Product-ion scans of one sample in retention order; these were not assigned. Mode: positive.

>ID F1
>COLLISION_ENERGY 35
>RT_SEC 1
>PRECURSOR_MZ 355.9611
        m/e  norm. int.
    57.3558         651
    73.2401         885
   100.3805         831
   114.0523         854
   152.1813         797
   199.3592         939
   310.6352         992
   317.7669         999

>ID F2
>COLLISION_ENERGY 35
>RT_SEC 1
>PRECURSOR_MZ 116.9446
        m/e  norm. int.
   104.6340         999
   110.5765         902
   114.8843         871

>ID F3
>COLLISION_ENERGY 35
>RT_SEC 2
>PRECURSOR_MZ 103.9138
        m/e  norm. int.
    54.3674         860
    71.1161         885
    74.1231         931
    77.3096         999
    80.3023         923
   101.3681         893

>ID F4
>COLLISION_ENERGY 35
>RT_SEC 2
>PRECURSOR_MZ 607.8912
        m/e  norm. int.
    65.9089         750
    71.9412         776
   285.8229         859
   382.2683         999
   476.0870         851

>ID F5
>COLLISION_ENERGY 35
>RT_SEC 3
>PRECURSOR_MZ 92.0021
        m/e  norm. int.
    54.2207         999
    79.9589         824

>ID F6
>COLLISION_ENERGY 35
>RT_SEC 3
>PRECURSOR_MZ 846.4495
        m/e  norm. int.
    60.8603         709
    61.8033         656
    70.3098         873
   126.9213         762
   310.4644         875
   369.6103         765
   659.0924         999

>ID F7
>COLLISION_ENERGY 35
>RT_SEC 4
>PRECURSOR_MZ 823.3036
        m/e  norm. int.
    80.0997         761
   117.9565         964
   138.0169         800
   212.0204         950
   277.0526         895
   708.4096         999

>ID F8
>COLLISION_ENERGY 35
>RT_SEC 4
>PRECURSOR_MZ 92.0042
        m/e  norm. int.
    61.5663         996
    75.4467         999

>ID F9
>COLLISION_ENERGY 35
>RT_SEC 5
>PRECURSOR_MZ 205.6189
        m/e  norm. int.
    54.3936         927
    58.3961         796
    61.6482         999
    62.7461         779
    81.3447         995

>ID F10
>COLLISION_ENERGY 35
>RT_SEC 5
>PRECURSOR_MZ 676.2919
        m/e  norm. int.
    51.0282         652
    52.1486         712
   189.9997         779
   663.3365         999

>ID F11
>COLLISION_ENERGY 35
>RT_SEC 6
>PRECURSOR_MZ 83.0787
        m/e  norm. int.
    52.4880         861
    56.5983         837
    59.6526         892
    61.8656         999
    66.2102         817

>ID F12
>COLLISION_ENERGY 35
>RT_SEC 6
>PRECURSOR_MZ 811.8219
        m/e  norm. int.
    87.8850         879
   168.9873         726
   240.3029         772
   266.3113         813
   561.2128         999

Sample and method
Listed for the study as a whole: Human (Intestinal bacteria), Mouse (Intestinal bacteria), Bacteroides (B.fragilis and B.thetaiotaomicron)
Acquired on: Thermo Q-Exactive HF
Study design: Stable isotope-resolved metabolomics of polyamine biosynthesis by gut microbes. Fecal microbes from healthy humans and mice, and single Bacteroides strains, were incubated anaerobically with 13C-labelled inulin. Human and mouse microbiomes are compared.
Sample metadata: treatment: 13C-labelled inulin tracer; material: microbial cells; time: 24 h; method: HILIC-HRMS
Dataset: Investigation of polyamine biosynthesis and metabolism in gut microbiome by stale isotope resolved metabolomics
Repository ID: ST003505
